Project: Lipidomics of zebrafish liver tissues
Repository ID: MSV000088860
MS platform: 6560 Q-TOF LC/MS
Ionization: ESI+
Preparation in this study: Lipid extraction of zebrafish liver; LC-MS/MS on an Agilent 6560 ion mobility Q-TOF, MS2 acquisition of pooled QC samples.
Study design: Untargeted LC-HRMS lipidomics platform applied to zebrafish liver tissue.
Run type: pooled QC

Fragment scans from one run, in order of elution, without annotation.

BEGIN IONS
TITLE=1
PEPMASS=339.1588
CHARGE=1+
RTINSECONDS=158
62.9815 100
89.9688 17
123.0389 9
125.0180 8
135.1136 13
191.1089 9
266.1316 9
282.0859 10
END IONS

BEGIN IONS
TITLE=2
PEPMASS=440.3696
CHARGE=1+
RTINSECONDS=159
128.1071 32
135.0802 10
177.1093 23
283.1727 17
385.3285 30
386.3372 100
404.3452 61
422.3586 22
423.3559 9
440.3653 84
END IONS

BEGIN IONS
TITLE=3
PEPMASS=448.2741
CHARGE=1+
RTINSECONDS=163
73.0644 5
139.0351 13
173.0930 9
191.1052 100
209.1128 10
224.2010 12
318.1894 3
371.2033 10
387.0512 7
407.2046 5
END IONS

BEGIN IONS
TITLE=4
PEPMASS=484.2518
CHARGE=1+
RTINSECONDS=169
73.0660 11
133.0866 9
135.0792 6
161.0981 10
179.1045 6
227.0828 100
327.2004 8
359.1349 8
397.2126 14
467.3554 15
END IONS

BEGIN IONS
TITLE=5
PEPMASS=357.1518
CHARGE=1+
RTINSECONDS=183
71.0489 24
73.0450 44
105.0278 100
129.0531 16
255.1194 46
END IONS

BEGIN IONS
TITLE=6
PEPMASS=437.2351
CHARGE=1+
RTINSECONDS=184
67.0531 13
74.0978 8
83.0863 6
111.1165 10
159.0400 10
218.1873 12
275.2181 12
377.2301 5
396.1897 17
437.2292 100
END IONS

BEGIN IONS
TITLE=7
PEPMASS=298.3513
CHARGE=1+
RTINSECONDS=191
74.0985 3
135.0809 4
211.0067 3
243.1340 3
267.0211 5
281.0513 12
282.0527 18
283.0473 13
298.3475 100
END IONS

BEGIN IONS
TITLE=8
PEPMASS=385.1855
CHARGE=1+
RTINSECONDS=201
107.0859 46
155.0656 52
211.0890 100
351.2688 61
END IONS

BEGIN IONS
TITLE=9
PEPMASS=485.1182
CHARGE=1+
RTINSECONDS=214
89.0605 45
129.0878 6
177.1614 7
186.0383 15
485.1119 100
END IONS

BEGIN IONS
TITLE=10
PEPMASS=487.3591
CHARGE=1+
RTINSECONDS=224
62.0605 29
216.0621 5
272.2956 2
315.3402 5
346.3333 100
347.3372 8
426.2995 6
469.3416 25
470.3454 2
487.3527 36
END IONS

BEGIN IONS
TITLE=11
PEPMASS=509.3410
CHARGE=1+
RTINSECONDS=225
104.1067 4
114.1300 3
120.9665 6
145.9973 3
164.0072 6
209.1137 3
346.3333 13
448.2809 10
466.2921 100
467.2978 9
END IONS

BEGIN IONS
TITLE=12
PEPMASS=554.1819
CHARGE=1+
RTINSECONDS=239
73.0469 21
207.0327 11
223.0636 39
266.9993 22
267.9999 3
281.0513 25
341.0179 3
355.0703 100
356.0706 9
371.1019 12
END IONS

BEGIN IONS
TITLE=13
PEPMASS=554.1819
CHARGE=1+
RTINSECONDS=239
223.0632 37
224.0648 3
266.9995 6
281.0507 13
297.0818 9
355.0706 60
356.0701 3
371.1013 100
372.1012 11
429.0867 4
END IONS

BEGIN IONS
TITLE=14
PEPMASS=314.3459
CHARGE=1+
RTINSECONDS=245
62.0607 16
96.0874 9
145.0993 12
314.3427 100
END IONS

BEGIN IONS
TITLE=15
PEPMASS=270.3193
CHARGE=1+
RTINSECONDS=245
70.0723 44
71.0868 100
109.0154 21
156.0957 43
196.9645 24
213.1282 92
END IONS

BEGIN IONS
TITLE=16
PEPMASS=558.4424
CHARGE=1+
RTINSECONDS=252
71.0867 14
85.1000 7
91.0528 14
99.1146 7
149.0975 11
175.0957 5
177.1117 10
493.2882 6
541.4050 6
558.4357 100
END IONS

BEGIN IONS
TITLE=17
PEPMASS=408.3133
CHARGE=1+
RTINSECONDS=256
81.0187 100
94.0260 41
95.0311 14
108.0425 13
150.0889 17
178.1208 28
206.1522 12
248.1649 12
250.1772 35
266.1720 18
END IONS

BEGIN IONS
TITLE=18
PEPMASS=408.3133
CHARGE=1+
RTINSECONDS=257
81.0181 55
94.0259 15
122.0565 10
164.1061 7
178.1200 9
192.1364 9
206.1509 16
221.1756 59
250.1779 100
266.1734 25
END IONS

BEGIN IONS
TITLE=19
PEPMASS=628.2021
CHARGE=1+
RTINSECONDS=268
73.0471 14
223.0633 32
266.9991 14
281.0506 22
297.0812 5
341.0177 22
355.0703 100
356.0699 12
371.1009 20
429.0882 14
END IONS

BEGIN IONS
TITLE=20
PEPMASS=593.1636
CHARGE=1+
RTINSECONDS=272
115.0750 9
222.0864 26
255.1143 21
266.9985 100
281.0514 23
355.0719 95
356.0666 5
400.9802 19
415.0294 12
END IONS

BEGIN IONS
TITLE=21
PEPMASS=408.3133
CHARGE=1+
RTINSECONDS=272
81.0191 52
94.0253 13
178.1169 9
179.1290 13
192.1358 20
195.1223 16
221.1752 17
222.1795 11
250.1779 100
266.1724 13
END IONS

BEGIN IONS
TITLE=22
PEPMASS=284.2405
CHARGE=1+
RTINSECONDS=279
72.0446 5
88.0763 6
142.0797 14
161.0951 5
212.1455 12
228.1741 5
284.2365 100
END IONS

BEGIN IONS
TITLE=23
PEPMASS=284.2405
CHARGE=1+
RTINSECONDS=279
64.9769 2
123.0431 15
140.0824 5
156.0785 4
221.1384 3
249.1459 8
284.2368 100
END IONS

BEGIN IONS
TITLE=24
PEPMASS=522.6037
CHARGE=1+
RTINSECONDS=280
107.0859 23
124.0513 50
193.0847 40
203.0621 27
208.0345 22
233.0626 100
263.1668 75
326.0716 31
431.0780 18
432.3491 19
END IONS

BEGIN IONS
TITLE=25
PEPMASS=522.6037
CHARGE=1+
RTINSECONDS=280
107.0855 2
109.1003 16
282.0533 6
357.3060 6
378.1421 3
441.1761 7
450.2547 3
504.8632 2
522.5978 100
END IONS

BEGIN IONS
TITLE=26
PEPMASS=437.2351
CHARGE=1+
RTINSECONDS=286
224.1601 3
229.1648 16
239.1490 14
353.2223 6
376.3462 4
377.1911 10
396.1837 6
437.2289 100
END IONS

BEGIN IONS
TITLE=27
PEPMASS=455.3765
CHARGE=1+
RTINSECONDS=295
96.0911 3
109.1023 14
169.0214 4
222.8784 5
324.9873 4
369.1844 2
414.2691 7
455.3701 100
END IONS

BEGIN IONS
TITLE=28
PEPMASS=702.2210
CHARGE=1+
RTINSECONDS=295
73.0476 20
223.0643 29
281.0506 30
297.0816 15
341.0185 33
355.0696 100
356.0691 14
371.1006 38
429.0891 45
445.1202 13
END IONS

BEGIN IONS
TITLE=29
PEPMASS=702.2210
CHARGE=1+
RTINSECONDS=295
223.0632 36
281.0510 13
297.0826 24
341.0187 13
355.0701 47
371.1014 100
372.1012 17
429.0887 66
430.0900 12
445.1196 49
END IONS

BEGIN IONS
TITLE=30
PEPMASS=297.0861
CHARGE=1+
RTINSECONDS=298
87.0421 4
91.0538 7
237.1123 21
265.0192 7
281.0504 100
END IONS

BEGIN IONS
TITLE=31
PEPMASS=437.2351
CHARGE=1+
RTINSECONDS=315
130.1060 61
133.0842 82
165.1610 63
169.0835 100
294.9446 25
323.2259 36
420.3569 41
END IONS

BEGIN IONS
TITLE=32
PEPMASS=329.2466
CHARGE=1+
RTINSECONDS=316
69.0704 5
255.1192 2
287.0879 5
288.1314 8
329.2445 100
END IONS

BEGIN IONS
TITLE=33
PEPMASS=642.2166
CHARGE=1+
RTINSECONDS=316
73.0466 28
87.0449 11
221.0820 11
223.0643 24
237.0788 40
266.9974 20
281.0484 29
355.0698 100
356.0720 12
429.0883 11
END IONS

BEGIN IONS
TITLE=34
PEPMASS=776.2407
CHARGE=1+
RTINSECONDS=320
73.0466 10
223.0635 23
281.0509 49
297.0828 10
341.0181 29
355.0704 100
356.0706 10
371.1013 58
429.0882 41
445.1195 19
END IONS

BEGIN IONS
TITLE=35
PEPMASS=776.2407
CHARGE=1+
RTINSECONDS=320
223.0631 17
281.0508 29
297.0827 20
355.0702 40
371.1016 100
372.1034 11
429.0886 32
445.1202 41
503.1076 35
776.2322 14
END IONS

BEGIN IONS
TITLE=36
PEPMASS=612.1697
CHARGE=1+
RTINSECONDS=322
73.0470 2
207.0311 8
223.0630 28
281.0510 100
282.0519 9
297.0811 15
355.0702 53
356.0692 6
400.9838 4
415.0359 2
END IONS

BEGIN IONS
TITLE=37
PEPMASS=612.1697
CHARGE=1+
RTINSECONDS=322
223.0633 30
281.0505 100
282.0530 6
297.0823 90
298.0826 9
355.0695 68
356.0684 7
371.1008 10
489.0551 9
505.0883 5
END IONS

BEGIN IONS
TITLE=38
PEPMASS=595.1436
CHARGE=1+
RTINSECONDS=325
100.1134 9
102.0607 9
223.0658 24
281.0503 100
297.0794 27
355.0711 61
415.0354 8
513.2800 23
514.2238 8
578.2042 7
END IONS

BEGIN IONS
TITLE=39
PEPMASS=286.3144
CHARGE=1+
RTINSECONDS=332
90.0907 5
97.1009 2
123.0787 2
286.3109 100
END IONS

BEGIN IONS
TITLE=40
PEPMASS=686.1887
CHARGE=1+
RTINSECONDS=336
281.0505 12
297.0818 10
298.0813 7
355.0692 28
356.0707 9
371.1018 100
415.0373 9
429.0901 10
445.1201 16
489.0526 9
END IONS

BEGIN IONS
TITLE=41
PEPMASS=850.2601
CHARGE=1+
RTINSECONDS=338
221.0847 8
223.0630 16
281.0509 31
297.0821 8
341.0173 26
355.0701 100
356.0706 10
371.1013 69
429.0872 36
445.1195 28
END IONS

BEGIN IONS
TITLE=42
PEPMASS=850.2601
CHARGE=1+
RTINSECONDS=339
281.0502 23
297.0821 16
355.0696 89
371.1018 100
372.1023 14
429.0888 28
445.1200 61
503.1078 21
815.2134 12
850.2495 32
END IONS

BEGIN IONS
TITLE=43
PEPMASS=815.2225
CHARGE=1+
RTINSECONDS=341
73.0468 15
147.0652 22
207.0311 15
221.0823 22
266.9980 16
281.0524 20
355.0705 100
356.0685 26
415.0418 12
429.0850 19
END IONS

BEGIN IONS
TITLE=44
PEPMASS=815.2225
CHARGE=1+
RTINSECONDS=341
221.0795 15
281.0507 40
295.1012 11
341.0150 12
355.0685 100
356.0703 8
429.0959 8
453.2228 6
503.1046 18
504.1137 10
END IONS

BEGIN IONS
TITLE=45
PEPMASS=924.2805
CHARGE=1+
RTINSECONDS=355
73.0478 11
281.0504 33
297.0822 10
341.0180 28
355.0695 100
356.0709 10
371.1007 83
429.0885 70
445.1193 29
503.1067 11
END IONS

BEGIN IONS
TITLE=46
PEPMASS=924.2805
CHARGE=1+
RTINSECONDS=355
223.0632 15
281.0510 19
355.0699 66
371.1006 100
372.1026 15
429.0878 78
445.1195 50
503.1067 13
889.2307 23
924.2676 64
END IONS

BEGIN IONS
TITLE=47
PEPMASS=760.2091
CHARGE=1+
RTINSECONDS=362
184.0739 6
207.0313 10
223.0636 42
281.0513 31
297.0829 6
341.0184 9
355.0689 100
356.0714 11
371.1006 48
429.0874 31
END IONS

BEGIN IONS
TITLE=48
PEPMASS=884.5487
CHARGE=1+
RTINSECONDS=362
86.0951 3
146.9825 7
184.0739 3
619.4681 8
743.4620 17
802.5364 100
803.5419 27
827.5408 4
832.4863 4
884.5368 8
END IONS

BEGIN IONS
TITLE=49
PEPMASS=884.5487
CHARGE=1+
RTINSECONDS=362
185.0740 2
281.0530 3
619.4760 14
743.4680 2
802.5350 100
803.1552 3
803.5394 23
806.4579 2
833.5009 4
END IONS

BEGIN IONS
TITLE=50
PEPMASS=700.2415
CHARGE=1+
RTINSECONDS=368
73.0476 16
215.1793 9
223.0582 18
281.0504 38
297.0811 10
341.0174 31
355.0720 100
356.0707 29
371.1015 27
429.0893 44
END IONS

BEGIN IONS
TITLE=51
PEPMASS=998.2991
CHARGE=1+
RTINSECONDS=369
73.0468 13
223.0616 9
281.0506 55
341.0168 23
355.0696 97
356.0699 14
371.1013 100
429.0866 63
445.1197 34
503.1067 21
END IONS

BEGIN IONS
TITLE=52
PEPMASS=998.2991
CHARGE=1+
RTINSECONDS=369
221.0826 9
281.0506 17
355.0697 42
371.1013 100
429.0879 48
445.1196 59
503.1058 28
519.1390 9
963.2538 22
998.2872 72
END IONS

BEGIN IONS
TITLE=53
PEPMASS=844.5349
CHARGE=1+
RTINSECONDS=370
162.9533 7
184.0733 16
209.1141 3
661.4553 4
661.5076 3
785.4517 61
785.5024 14
786.4547 8
829.5458 4
844.5250 100
END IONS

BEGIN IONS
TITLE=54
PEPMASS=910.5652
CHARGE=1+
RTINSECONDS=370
146.9801 2
645.4846 7
769.4784 14
828.5508 100
829.5534 27
910.5552 5
END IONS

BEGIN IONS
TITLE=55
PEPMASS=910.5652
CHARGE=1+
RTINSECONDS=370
769.4802 5
828.5511 100
829.5551 26
910.5553 89
END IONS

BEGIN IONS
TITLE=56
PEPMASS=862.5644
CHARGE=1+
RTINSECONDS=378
184.0718 4
223.0592 6
417.0455 4
579.0834 2
598.4823 2
654.1215 5
721.4824 9
780.5544 87
781.5532 20
862.5549 100
END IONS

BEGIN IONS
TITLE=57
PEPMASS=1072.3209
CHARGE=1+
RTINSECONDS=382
221.0831 11
281.0511 34
341.0179 17
355.0699 100
356.0699 8
371.1014 79
372.1024 8
429.0887 50
445.1201 41
503.1072 19
END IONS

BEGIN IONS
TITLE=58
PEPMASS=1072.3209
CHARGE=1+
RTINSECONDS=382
281.0515 20
341.0181 9
355.0700 75
371.1011 82
429.0889 48
445.1202 56
503.1070 27
519.1389 8
1037.2692 20
1072.3068 100
END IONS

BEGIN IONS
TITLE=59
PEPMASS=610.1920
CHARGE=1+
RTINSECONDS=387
73.0471 14
147.0656 9
221.0845 32
222.0861 3
266.9991 11
281.0504 21
355.0704 100
356.0707 12
400.9855 7
415.0366 8
END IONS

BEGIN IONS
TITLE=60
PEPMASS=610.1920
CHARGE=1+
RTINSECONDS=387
147.0660 3
221.0842 17
266.9975 4
281.0515 13
355.0706 98
356.0702 14
371.1026 6
415.0367 5
577.1259 5
610.1849 100
END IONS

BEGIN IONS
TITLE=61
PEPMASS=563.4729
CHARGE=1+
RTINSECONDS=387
124.0851 5
163.0373 9
195.1392 4
209.1178 81
210.1204 7
237.1122 100
238.1129 5
265.1820 4
293.1735 14
507.3925 5
END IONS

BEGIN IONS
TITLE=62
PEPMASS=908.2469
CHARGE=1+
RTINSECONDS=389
281.0501 35
297.0829 13
341.0188 29
355.0703 100
356.0680 16
371.1009 89
372.0993 12
429.0876 46
445.1203 42
503.1058 14
END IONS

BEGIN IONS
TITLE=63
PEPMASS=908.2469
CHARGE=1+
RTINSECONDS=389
223.0649 17
281.0508 24
297.0829 19
355.0693 45
371.1024 97
372.0978 11
429.0893 34
445.1212 51
446.1203 12
908.2364 100
END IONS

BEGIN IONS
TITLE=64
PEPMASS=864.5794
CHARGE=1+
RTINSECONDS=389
86.0944 2
599.5032 6
723.4961 16
724.4968 3
782.5670 100
783.5674 17
864.5688 9
END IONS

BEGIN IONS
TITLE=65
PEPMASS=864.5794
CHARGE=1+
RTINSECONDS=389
493.8107 2
723.4894 2
782.5657 74
783.5695 8
864.5716 100
END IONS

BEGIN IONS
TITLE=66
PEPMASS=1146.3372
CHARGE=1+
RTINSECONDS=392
221.0835 16
281.0501 33
341.0168 17
355.0703 94
356.0737 8
371.1010 100
372.1012 11
429.0884 69
445.1194 52
503.1076 14
END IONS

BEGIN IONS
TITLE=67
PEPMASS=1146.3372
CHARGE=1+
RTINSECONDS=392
281.0508 12
355.0696 61
356.0731 8
371.1013 72
429.0885 44
445.1198 44
503.1082 15
1111.2867 18
1112.2852 10
1146.3253 100
END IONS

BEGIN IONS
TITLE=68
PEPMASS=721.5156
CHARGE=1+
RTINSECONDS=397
201.0513 3
382.2514 1
397.2728 3
424.7577 11
431.3091 2
465.3582 3
537.3848 1
639.4951 28
640.4963 6
721.5074 100
END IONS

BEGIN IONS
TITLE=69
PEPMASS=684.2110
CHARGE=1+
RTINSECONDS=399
73.0470 19
147.0651 13
207.0324 22
221.0839 42
281.0519 14
339.2890 16
341.0175 72
355.0697 53
429.0887 100
430.0896 20
END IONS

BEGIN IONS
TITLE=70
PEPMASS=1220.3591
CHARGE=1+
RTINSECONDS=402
73.0473 9
221.0841 18
281.0511 30
341.0182 13
355.0704 100
371.1018 98
372.1016 8
429.0886 76
445.1206 52
503.1075 32
END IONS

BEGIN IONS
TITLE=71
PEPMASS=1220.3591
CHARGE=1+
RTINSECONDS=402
221.0838 13
281.0514 30
355.0703 78
371.1010 100
429.0890 77
445.1203 64
503.1067 36
519.1393 12
1185.3074 32
1186.3080 10
END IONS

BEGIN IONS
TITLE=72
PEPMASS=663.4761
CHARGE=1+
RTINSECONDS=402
185.1346 2
313.2730 2
351.2303 4
439.2017 6
495.2657 72
496.2697 10
551.3292 100
552.3315 15
607.3919 87
608.3962 9
END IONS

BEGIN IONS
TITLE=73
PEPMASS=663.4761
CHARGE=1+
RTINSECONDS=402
383.1349 1
439.2042 1
495.2655 8
496.2708 1
551.3298 15
552.3334 3
607.3920 48
608.3967 7
663.4778 100
END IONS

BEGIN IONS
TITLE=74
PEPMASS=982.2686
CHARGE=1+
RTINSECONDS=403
73.0463 6
281.0508 31
297.0831 10
341.0189 19
355.0704 100
356.0706 9
371.1016 85
429.0889 47
430.0899 7
445.1201 38
END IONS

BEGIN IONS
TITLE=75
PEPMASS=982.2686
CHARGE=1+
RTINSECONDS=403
281.0509 22
297.0819 8
341.0163 7
355.0692 35
371.1015 100
372.1017 8
429.0889 22
445.1193 50
519.1376 5
982.2562 76
END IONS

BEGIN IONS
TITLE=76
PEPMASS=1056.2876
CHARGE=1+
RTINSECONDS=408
73.0476 8
223.0649 7
281.0507 35
341.0186 27
355.0697 98
356.0685 19
371.1007 100
372.1006 11
429.0895 44
445.1180 53
END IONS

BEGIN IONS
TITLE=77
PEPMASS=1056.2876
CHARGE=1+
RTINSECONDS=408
281.0505 9
355.0713 28
356.0725 6
371.1012 70
372.0987 7
429.0885 22
445.1189 57
446.1196 5
519.1395 7
1056.2740 100
END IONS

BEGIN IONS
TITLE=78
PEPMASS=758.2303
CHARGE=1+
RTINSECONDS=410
147.0665 14
221.0835 23
281.0509 100
282.0523 9
341.0187 20
355.0693 25
415.0385 14
429.0871 25
503.1068 24
758.2214 20
END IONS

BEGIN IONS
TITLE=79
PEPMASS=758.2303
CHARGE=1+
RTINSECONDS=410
221.0832 4
281.0504 27
282.0529 4
341.0155 5
355.0700 4
429.0895 18
430.0912 3
503.1070 23
504.1096 5
758.2226 100
END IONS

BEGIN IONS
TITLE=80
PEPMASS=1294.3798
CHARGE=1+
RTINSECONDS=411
221.0831 13
281.0507 29
295.1016 9
341.0162 15
355.0696 90
371.1008 100
429.0886 87
445.1196 56
503.1073 31
519.1371 8
END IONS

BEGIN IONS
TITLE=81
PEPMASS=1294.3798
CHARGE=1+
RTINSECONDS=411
221.0833 22
281.0506 28
341.0193 10
355.0699 89
371.1013 100
429.0883 68
445.1198 63
503.1082 48
504.1068 12
519.1385 11
END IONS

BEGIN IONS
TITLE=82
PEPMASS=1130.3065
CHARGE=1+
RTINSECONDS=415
266.9995 11
281.0491 20
341.0162 25
355.0700 83
371.1010 100
372.1043 11
429.0890 50
445.1189 57
503.1081 12
1130.2921 12
END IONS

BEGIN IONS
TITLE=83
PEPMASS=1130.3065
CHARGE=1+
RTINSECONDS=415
281.0508 15
341.0151 6
355.0695 36
371.1010 70
372.1053 10
429.0895 21
445.1203 38
503.1068 9
519.1382 6
1130.2942 100
END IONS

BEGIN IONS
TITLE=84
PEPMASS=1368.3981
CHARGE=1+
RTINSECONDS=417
221.0849 14
281.0504 35
295.1039 6
341.0166 13
355.0701 98
371.1013 100
429.0891 91
445.1199 54
503.1069 34
519.1394 12
END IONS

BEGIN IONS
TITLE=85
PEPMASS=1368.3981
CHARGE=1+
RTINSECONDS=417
221.0843 16
281.0506 34
295.1034 11
341.0196 11
355.0704 100
371.1014 78
429.0884 75
445.1194 47
503.1069 37
519.1386 13
END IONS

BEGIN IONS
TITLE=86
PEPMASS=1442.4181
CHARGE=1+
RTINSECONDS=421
221.0834 30
281.0503 39
295.1031 10
341.0165 18
355.0690 100
371.1007 98
429.0885 90
445.1198 65
503.1072 38
519.1385 13
END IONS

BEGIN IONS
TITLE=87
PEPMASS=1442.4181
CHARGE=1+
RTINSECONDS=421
281.0506 25
341.0177 16
355.0695 100
371.1005 90
429.0881 88
430.0902 13
445.1203 55
503.1073 38
519.1378 10
577.1221 10
END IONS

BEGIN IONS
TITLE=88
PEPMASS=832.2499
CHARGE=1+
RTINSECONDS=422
221.0842 26
281.0515 46
295.1024 7
341.0180 12
355.0694 100
356.0709 12
415.0365 7
429.0876 15
503.1071 11
832.2408 15
END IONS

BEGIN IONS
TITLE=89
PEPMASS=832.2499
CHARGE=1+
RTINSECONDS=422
221.0847 13
281.0506 20
355.0706 60
356.0698 6
369.1180 5
415.0364 6
429.0894 14
503.1060 8
577.1290 7
832.2416 100
END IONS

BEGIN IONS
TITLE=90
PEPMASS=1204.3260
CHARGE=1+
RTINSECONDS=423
223.0622 7
266.9986 6
281.0508 24
341.0187 11
355.0708 65
371.1018 100
429.0891 43
445.1203 50
503.1030 10
519.1385 11
END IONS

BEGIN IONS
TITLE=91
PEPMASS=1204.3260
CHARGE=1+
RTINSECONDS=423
281.0508 11
341.0204 8
355.0691 31
371.1021 100
372.1038 8
429.0895 22
445.1203 71
446.1212 7
503.1075 7
519.1364 7
END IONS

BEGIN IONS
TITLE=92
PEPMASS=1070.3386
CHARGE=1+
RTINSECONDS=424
73.0464 23
221.0828 15
281.0508 19
355.0687 99
371.1016 100
429.0885 53
430.0913 18
445.1186 85
503.1127 24
1070.3230 11
END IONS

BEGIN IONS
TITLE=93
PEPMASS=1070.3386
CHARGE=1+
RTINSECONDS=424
266.9979 18
281.0512 18
341.0161 9
355.0686 16
371.0998 100
429.0917 25
445.1195 34
503.1038 9
519.1353 6
1070.3284 69
END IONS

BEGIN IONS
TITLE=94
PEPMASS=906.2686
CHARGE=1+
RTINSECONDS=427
221.0841 35
281.0499 30
295.1021 14
341.0189 12
355.0699 64
356.0722 8
429.0893 100
430.0885 12
503.1071 9
906.2565 15
END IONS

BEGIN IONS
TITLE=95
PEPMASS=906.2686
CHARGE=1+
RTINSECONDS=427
221.0858 8
281.0508 8
295.1013 3
341.0190 4
355.0703 25
369.1195 4
429.0891 37
430.0896 8
503.1082 7
906.2592 100
END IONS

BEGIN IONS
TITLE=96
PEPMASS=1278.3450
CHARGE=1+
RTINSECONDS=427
73.0483 7
281.0502 21
341.0177 13
355.0702 50
356.0697 10
371.1011 100
429.0883 22
445.1196 65
446.1202 9
503.1091 10
END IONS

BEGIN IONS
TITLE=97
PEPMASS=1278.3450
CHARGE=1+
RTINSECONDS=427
267.0019 8
281.0529 9
355.0701 50
371.1003 100
415.0316 6
429.0894 19
445.1198 87
446.1210 16
503.1083 11
889.2288 6
END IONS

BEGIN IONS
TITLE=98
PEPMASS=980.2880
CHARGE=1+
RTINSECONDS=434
147.0652 12
221.0842 42
281.0508 90
295.1026 18
341.0174 18
355.0700 68
415.0357 10
429.0890 100
503.1067 55
980.2775 32
END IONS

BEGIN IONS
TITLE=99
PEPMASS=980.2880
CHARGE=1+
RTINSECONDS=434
221.0840 10
281.0504 15
295.1025 3
341.0190 2
355.0697 14
369.1230 3
429.0884 22
430.0908 2
503.1075 16
980.2788 100
END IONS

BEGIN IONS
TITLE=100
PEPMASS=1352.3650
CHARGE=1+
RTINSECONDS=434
221.0844 9
281.0512 27
341.0154 13
355.0703 67
371.1012 100
372.1042 8
429.0885 39
445.1203 61
503.1085 12
519.1398 13
END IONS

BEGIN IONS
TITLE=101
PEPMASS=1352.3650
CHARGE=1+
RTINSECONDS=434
266.9982 7
281.0504 26
341.0187 8
355.0689 48
371.1011 100
429.0862 53
445.1203 72
446.1282 9
503.1013 7
519.1392 11
END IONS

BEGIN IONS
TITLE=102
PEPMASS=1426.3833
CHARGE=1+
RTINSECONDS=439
73.0485 9
223.0619 13
281.0504 11
341.0179 12
355.0684 49
371.1005 100
429.0875 40
445.1178 53
503.1072 8
519.1360 16
END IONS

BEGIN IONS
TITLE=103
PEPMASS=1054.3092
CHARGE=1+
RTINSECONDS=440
221.0842 36
281.0507 58
295.1037 16
341.0182 11
355.0699 100
356.0696 9
369.1224 9
429.0886 52
503.1077 34
1054.2958 27
END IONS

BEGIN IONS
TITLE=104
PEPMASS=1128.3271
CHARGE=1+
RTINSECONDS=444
221.0852 44
281.0520 34
295.1049 20
341.0191 10
355.0709 95
369.1225 10
429.0900 100
430.0893 9
503.1085 26
1128.3149 33
END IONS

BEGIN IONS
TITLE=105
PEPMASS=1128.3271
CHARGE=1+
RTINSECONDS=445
221.0846 10
281.0528 7
295.1036 3
341.0189 3
355.0702 21
369.1222 2
429.0893 19
430.0886 2
503.1080 5
1128.3165 100
END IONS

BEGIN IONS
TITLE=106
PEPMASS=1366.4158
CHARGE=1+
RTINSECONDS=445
281.0496 23
295.1013 14
341.0201 19
355.0690 39
356.0751 16
371.1014 100
372.1026 19
429.0885 47
445.1167 32
519.1378 11
END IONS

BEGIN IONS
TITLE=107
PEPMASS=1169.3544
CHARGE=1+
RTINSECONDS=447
429.0900 77
431.0924 28
504.1101 100
837.6851 53
944.2315 51
966.2338 86
END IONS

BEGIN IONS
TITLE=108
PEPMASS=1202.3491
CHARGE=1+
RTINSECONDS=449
207.0319 13
221.0841 45
281.0510 55
295.1034 22
341.0176 10
355.0697 90
369.1213 14
429.0883 100
430.0895 9
503.1075 44
END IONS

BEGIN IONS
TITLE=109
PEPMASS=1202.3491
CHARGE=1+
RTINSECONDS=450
221.0841 45
281.0501 53
295.1018 25
341.0180 16
355.0697 100
369.1221 12
429.0878 96
430.0894 14
503.1085 56
1185.3064 14
END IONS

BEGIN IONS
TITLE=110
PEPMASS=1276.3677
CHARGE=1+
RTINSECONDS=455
207.0327 7
221.0849 44
281.0514 52
295.1035 24
341.0185 11
355.0704 100
356.0703 6
369.1215 15
429.0895 74
503.1079 47
END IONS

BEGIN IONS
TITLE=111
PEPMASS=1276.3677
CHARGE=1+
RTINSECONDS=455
147.0651 12
207.0327 8
221.0847 43
281.0513 51
295.1032 25
341.0178 13
355.0706 100
429.0893 85
503.1075 52
577.1257 11
END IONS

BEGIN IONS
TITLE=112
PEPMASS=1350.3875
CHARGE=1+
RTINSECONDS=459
207.0326 12
221.0840 61
281.0512 52
295.1020 28
341.0180 13
355.0699 100
369.1223 19
429.0885 94
430.0898 8
503.1074 50
END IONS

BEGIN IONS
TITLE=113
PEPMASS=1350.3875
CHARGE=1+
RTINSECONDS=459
207.0314 14
221.0839 48
281.0512 37
295.1029 26
341.0191 12
355.0698 91
369.1212 13
429.0882 100
430.0900 13
503.1072 31
END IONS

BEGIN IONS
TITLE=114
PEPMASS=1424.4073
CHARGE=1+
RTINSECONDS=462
221.0837 50
281.0504 47
295.1024 21
341.0178 11
355.0692 100
369.1226 18
415.0370 7
429.0886 96
430.0891 8
503.1073 58
END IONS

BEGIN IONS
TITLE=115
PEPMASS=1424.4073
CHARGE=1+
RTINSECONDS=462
221.0842 57
281.0507 53
295.1039 23
341.0187 12
355.0691 91
369.1204 16
429.0876 100
430.0899 15
503.1081 57
577.1241 16
END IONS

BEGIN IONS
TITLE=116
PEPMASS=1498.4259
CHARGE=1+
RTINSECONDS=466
73.0455 8
147.0645 11
207.0322 16
221.0839 55
281.0505 39
295.1027 26
355.0705 95
369.1221 27
429.0886 100
503.1074 32
END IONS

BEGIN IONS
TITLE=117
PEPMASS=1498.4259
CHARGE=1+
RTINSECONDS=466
73.0480 19
207.0315 15
221.0839 63
281.0493 48
295.1018 36
355.0698 87
369.1224 20
429.0891 100
503.1070 57
577.1243 9
END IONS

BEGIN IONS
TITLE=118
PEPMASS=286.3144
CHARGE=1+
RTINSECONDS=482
91.0528 9
125.0977 5
147.1167 13
268.2957 14
286.3119 100
END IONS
